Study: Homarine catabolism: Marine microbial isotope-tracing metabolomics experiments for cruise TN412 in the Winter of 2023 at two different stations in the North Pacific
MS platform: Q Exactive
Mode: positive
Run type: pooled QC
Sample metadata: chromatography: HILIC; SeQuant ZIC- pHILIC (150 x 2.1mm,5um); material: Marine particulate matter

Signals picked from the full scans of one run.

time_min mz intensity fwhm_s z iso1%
6.44 335.978 4.2e4 37 - -
6.44 262.144 3.2e4 39 - -
6.44 106.066 3.1e4 21 - -
6.45 168.088 8.4e4 16 - -
6.45 111.092 4.8e4 17 - -
6.47 163.076 3.6e4 17 - -
6.47 199.181 3.4e4 10 - -
6.47 167.092 2.9e4 7 - -
6.50 225.124 3.0e4 12 - -
6.51 118.123 2.5e5 19 - -
6.51 130.159 1.8e5 33 - -
6.51 115.123 5.6e4 80 - -
6.51 268.104 3.4e4 40 - -
6.53 256.166 8.2e4 95 - -
6.53 492.324 4.1e4 30 - -
6.53 112.421 3.9e4 15 - -
6.53 215.088 3.7e4 49 - -
6.54 112.200 3.1e4 49 - -
6.56 241.155 1.5e5 387 1 15
6.56 261.121 1.5e5 61 - -
6.56 311.020 8.4e4 12 - -
6.56 256.059 4.5e4 44 - -
6.56 150.027 3.6e4 44 - -
6.56 158.154 3.0e4 17 - -
6.58 100.113 8.6e4 131 - -
6.58 189.073 8.4e4 21 - -
6.58 398.374 4.6e4 10 - -
6.58 144.928 4.4e4 85 - -
6.58 366.373 3.9e4 13 - -
6.59 158.118 6.9e4 23 - -
6.59 355.368 3.5e4 73 - -
6.62 199.169 3.8e4 17 - -
6.62 111.081 3.3e4 6 - -
6.64 91.030 9.0e4 122 - -
6.64 108.056 3.0e4 9 - -
6.65 166.975 4.8e4 27 - -
6.67 142.086 1.0e5 85 - -
6.67 123.056 3.2e4 10 - -
6.67 72.045 2.9e4 29 - -
6.68 312.041 2.0e5 221 - -
6.70 193.134 8.5e4 119 - -
6.71 137.046 1.1e5 13 - -
6.71 352.072 2.8e4 10 - -
6.76 191.070 3.4e4 26 - -
6.76 186.124 2.9e4 9 - -
6.77 212.033 8.3e4 72 - -
6.77 385.147 4.7e4 16 - -
6.77 365.207 4.1e4 44 - -
6.77 135.102 4.0e4 31 - -
6.77 342.203 3.2e4 5 - -
6.77 139.123 2.8e4 34 - -
6.79 380.192 9.0e4 14 - -
6.79 171.138 3.3e4 21 - -
6.79 96.056 3.2e4 12 - -
6.79 108.081 3.2e4 33 - -
6.80 200.034 7.7e4 14 - -
6.80 112.051 6.9e4 11 - -
6.80 200.049 4.4e4 18 - -
6.80 123.056 4.0e4 14 - -
6.80 163.098 3.8e4 8 - -
6.80 180.102 3.6e4 15 - -
6.80 179.093 3.3e4 6 - -
6.80 154.086 3.3e4 22 - -
6.82 124.041 1.2e5 20 - -
6.82 213.094 5.1e4 18 - -
6.82 112.175 4.2e4 38 - -
6.82 112.421 4.1e4 11 - -
6.84 236.073 6.8e4 76 - -
6.85 103.055 5.3e4 17 - -
6.85 203.092 3.7e4 20 - -
6.85 114.128 3.2e4 39 - -
6.87 424.264 3.1e4 32 - -
6.88 121.078 3.0e4 17 - -
6.91 167.107 2.9e4 34 - -
6.93 127.125 3.2e4 16 - -
6.96 174.137 2.2e5 18 - -
6.96 193.095 1.1e5 71 - -
6.96 220.118 3.1e4 6 - -
6.96 352.072 3.1e4 10 - -
6.97 354.051 2.6e5 249 - -
6.97 128.131 1.5e5 17 - -
6.97 186.113 7.7e4 18 - -
6.97 130.086 3.8e4 63 - -
6.97 167.083 3.8e4 15 - -
6.97 147.080 3.2e4 34 - -
6.97 243.207 3.1e4 10 - -
6.99 112.051 6.0e4 7 - -
7.02 85.077 1.9e5 5 - -
7.10 173.129 3.2e5 19 - -
7.10 128.954 2.6e5 60 - -
7.10 315.158 4.0e4 64 - -
7.10 342.202 2.9e4 10 - -
7.11 96.089 2.8e5 143 - -
7.11 140.959 3.7e4 23 - -
7.16 202.109 3.0e5 6 - -
7.16 109.076 2.9e5 4 - -
7.16 195.124 2.8e5 3 - -
7.16 100.040 2.7e5 3 - -
7.16 143.082 2.7e5 5 - -
7.16 139.087 2.7e5 6 - -
